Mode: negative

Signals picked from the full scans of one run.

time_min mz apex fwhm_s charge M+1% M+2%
8.05 161.027 5.7e4 6 - - -
8.05 396.045 5.2e4 16 - - -
8.05 425.039 4.4e4 12 - - -
8.05 451.000 4.1e4 13 - - -
8.06 287.022 4.2e5 12 - - -
8.06 390.049 2.6e5 15 - - -
8.06 327.017 1.0e5 12 - - -
8.06 379.069 8.9e4 11 - - -
8.06 406.993 8.2e4 13 - - -
8.06 389.018 7.6e4 13 - - -
8.06 349.023 7.1e4 10 - - -
8.07 323.044 5.1e5 18 - - -
8.07 351.039 5.0e5 13 1 14 -
8.07 361.023 3.0e5 12 1 9 -
8.07 409.080 3.0e5 11 1 9 -
8.07 289.038 2.9e5 13 - - -
8.07 133.014 2.7e5 22 - - -
8.07 390.037 2.6e5 13 - - -
8.07 380.065 2.5e5 10 1 19 -
8.07 72.993 2.2e5 4 - - -
8.07 362.054 2.1e5 12 - - -
8.07 372.027 2.0e5 9 - - -
8.07 170.053 2.0e5 13 - - -
8.07 160.026 2.0e5 18 - - -
8.07 172.996 2.0e5 12 - - -
8.07 158.994 1.7e5 33 - - -
8.07 164.039 1.7e5 7 - - -
8.07 402.062 1.6e5 10 - - -
8.07 100.988 1.6e5 21 - - -
8.07 405.030 1.4e5 16 - - -
8.07 350.043 1.4e5 15 - - -
8.07 170.994 1.1e5 18 - - -
8.07 372.972 1.0e5 16 - - -
8.07 354.016 1.0e5 7 - - -
8.07 343.013 1.0e5 9 - - -
8.07 372.039 1.0e5 12 - - -
8.07 343.031 9.5e4 13 - - -
8.07 286.026 9.1e4 12 - - -
8.07 347.044 8.6e4 12 - - -
8.07 281.015 7.9e4 5 - - -
8.07 394.069 7.6e4 13 - - -
8.07 288.049 7.6e4 7 - - -
8.07 348.039 7.5e4 9 - - -
8.07 810.120 6.6e4 6 - - -
8.07 301.038 6.4e4 6 - - -
8.07 353.093 6.3e4 46 - - -
8.07 467.086 6.1e4 4 - - -
8.07 235.046 6.0e4 6 - - -
8.07 439.103 5.7e4 4 - - -
8.07 443.015 5.2e4 12 - - -
8.07 379.016 5.0e4 7 - - -
8.07 388.022 4.7e4 6 - - -
8.07 359.043 4.7e4 17 - - -
8.07 376.058 4.6e4 7 - - -
8.07 411.060 4.5e4 9 - - -
8.07 263.041 4.3e4 7 - - -
8.09 355.012 3.6e5 9 1 13 -
8.09 335.027 9.8e4 13 - - -
8.09 277.038 3.8e5 8 - - -
8.09 433.080 3.5e5 9 - - -
8.09 310.050 3.1e5 10 1 26 -
8.09 207.015 2.9e5 18 - - -
8.09 287.052 2.9e5 10 1 5 -
8.09 204.016 2.8e5 19 - - -
8.09 359.024 2.5e5 10 1 35 -
8.09 381.032 2.4e5 16 1 18 -
8.09 333.028 1.5e5 9 - - -
8.09 179.020 1.4e5 25 - - -
8.09 384.098 1.1e5 9 - - -
8.09 84.009 1.1e5 42 - - -
8.09 307.031 1.0e5 27 - - -
8.09 397.009 9.1e4 7 - - -
8.09 432.084 8.7e4 10 - - -
8.09 104.036 8.5e4 13 - - -
8.09 131.035 8.3e4 64 - - -
8.09 378.037 8.3e4 15 - - -
8.09 384.983 8.0e4 11 - - -
8.09 81.046 7.9e4 24 - - -
8.09 288.042 7.7e4 9 - - -
8.09 404.554 7.6e4 9 - - -
8.09 399.043 7.1e4 21 - - -
8.09 396.069 6.7e4 6 - - -
8.09 190.950 6.1e4 29 - - -
8.09 372.051 6.0e4 12 - - -
8.09 441.051 5.7e4 39 - - -
8.09 339.058 5.5e4 6 - - -
8.09 87.045 5.4e4 9 - - -
8.09 370.064 5.0e4 12 - - -
8.09 241.218 4.5e4 3 - - -
8.09 397.943 4.5e4 6 - - -
8.09 326.022 4.3e4 10 - - -
8.09 425.095 4.1e4 13 - - -
8.09 389.037 4.0e4 13 - - -
8.09 244.986 3.9e4 6 - - -
8.11 362.042 5.3e5 9 - - -
8.11 378.999 2.1e5 9 1 9 -
8.11 366.074 8.2e4 10 - - -
8.11 388.983 6.9e4 12 - - -
8.11 266.999 4.3e4 12 - - -
8.12 380.052 3.5e5 10 - - -
8.12 353.038 3.0e5 9 1 11 -
8.12 204.999 2.9e5 16 - - -
8.12 373.063 2.7e5 12 1 15 -
8.12 808.124 2.3e5 13 - - -
8.12 403.557 2.2e5 12 - - -
8.12 162.041 2.1e5 44 - - -
8.12 272.944 2.1e5 10 - - -
8.12 270.946 1.7e5 12 - - -
8.12 158.010 1.7e5 15 - - -
8.12 350.073 1.7e5 12 - - -
8.12 573.955 1.5e5 10 1 34 -
8.12 174.005 1.4e5 6 - - -
8.12 321.028 1.3e5 3 - - -
8.12 188.020 1.2e5 15 - - -
8.12 276.041 1.1e5 9 - - -
8.12 325.042 9.6e4 12 - - -
8.12 425.004 8.6e4 13 - - -
8.12 408.084 7.8e4 12 - - -
8.12 96.978 7.7e4 36 - - -
8.12 174.989 7.4e4 6 - - -
8.12 291.053 6.6e4 7 - - -
8.12 323.027 6.0e4 12 - - -
8.12 361.059 5.7e4 16 - - -
8.12 370.985 5.0e4 3 - - -
8.12 324.047 5.0e4 13 - - -
8.12 406.090 4.3e4 4 - - -
8.12 555.024 4.2e4 3 - - -
8.14 318.036 4.0e5 10 - - -
8.14 495.080 4.1e4 19 - - -
8.14 367.070 3.4e5 9 1 15 -
8.14 349.059 2.5e5 36 - - -
8.14 72.993 2.0e5 9 - - -
8.14 224.941 1.1e5 6 - - -
8.14 226.939 1.0e5 6 - - -
8.14 351.057 8.3e4 36 - - -
8.14 402.109 6.8e4 18 - - -
8.14 456.976 6.3e4 7 - - -
8.14 318.064 5.7e4 4 - - -
8.14 423.043 5.1e4 6 - - -
8.14 459.100 5.0e4 12 - - -
8.14 413.075 4.7e4 4 - - -
8.14 345.011 4.7e4 10 - - -
8.14 306.906 4.7e4 6 - - -
8.14 246.940 3.9e4 4 - - -
8.14 338.063 3.9e4 4 - - -
8.17 356.056 3.3e5 12 1 30 -
8.17 172.946 3.0e5 4 - - -
8.17 351.004 2.4e5 10 1 16 -
8.17 163.079 2.0e5 9 - - -
8.17 134.987 1.9e5 7 - - -
8.17 101.004 1.4e5 6 - - -
8.17 111.020 1.2e5 18 - - -
8.17 319.038 1.1e5 6 - - -
8.17 125.992 9.9e4 15 - - -
8.17 336.063 6.3e4 4 - - -
8.17 434.084 6.1e4 13 - - -
8.17 294.084 6.0e4 4 - - -
8.17 263.022 5.4e4 4 - - -
8.17 267.073 5.4e4 4 - - -
8.17 431.031 5.3e4 7 - - -
8.17 338.973 5.3e4 4 - - -
8.17 232.047 5.2e4 4 - - -
8.17 446.991 3.8e4 7 - - -
8.19 352.058 3.3e5 15 - - -
8.19 337.059 1.8e5 9 - - -
8.19 239.004 1.6e5 6 - - -
8.19 395.045 1.4e5 10 - - -
8.19 418.996 7.2e4 9 - - -
8.19 325.059 6.7e4 7 - - -
8.19 399.938 4.3e5 15 1 20 -
8.19 339.075 3.7e5 9 1 17 -
8.19 263.058 3.3e5 8 - - -
8.19 172.999 3.1e5 13 - - -
8.19 331.029 2.5e5 7 - - -
8.19 369.014 1.8e5 7 - - -
8.19 248.046 1.8e5 9 - - -
8.19 374.114 1.0e5 14 - - -
8.19 315.034 1.0e5 10 - - -
8.19 228.010 9.7e4 4 - - -
8.19 347.026 8.0e4 4 - - -
8.19 263.065 7.3e4 4 - - -
8.19 367.051 7.0e4 18 - - -
8.19 244.940 6.4e4 3 - - -
8.19 357.031 6.3e4 4 - - -
8.19 280.983 6.3e4 4 - - -
8.19 333.063 6.2e4 18 - - -
8.19 247.027 5.1e4 3 - - -
8.21 428.981 1.3e5 6 - - -
8.22 349.040 3.9e5 18 - - -
8.22 162.969 1.9e5 10 - - -
8.22 338.078 1.3e5 7 - - -
8.22 228.000 1.2e5 7 - - -
8.22 392.045 7.5e4 4 - - -
8.24 469.030 4.2e5 10 1 28 -
8.24 323.009 3.9e5 11 - - -
8.24 278.934 3.7e5 6 - - -
8.24 157.012 3.3e5 6 - - -
8.24 278.042 2.4e5 17 - - -
8.24 329.062 1.7e5 7 - - -
8.24 363.074 1.0e5 4 - - -
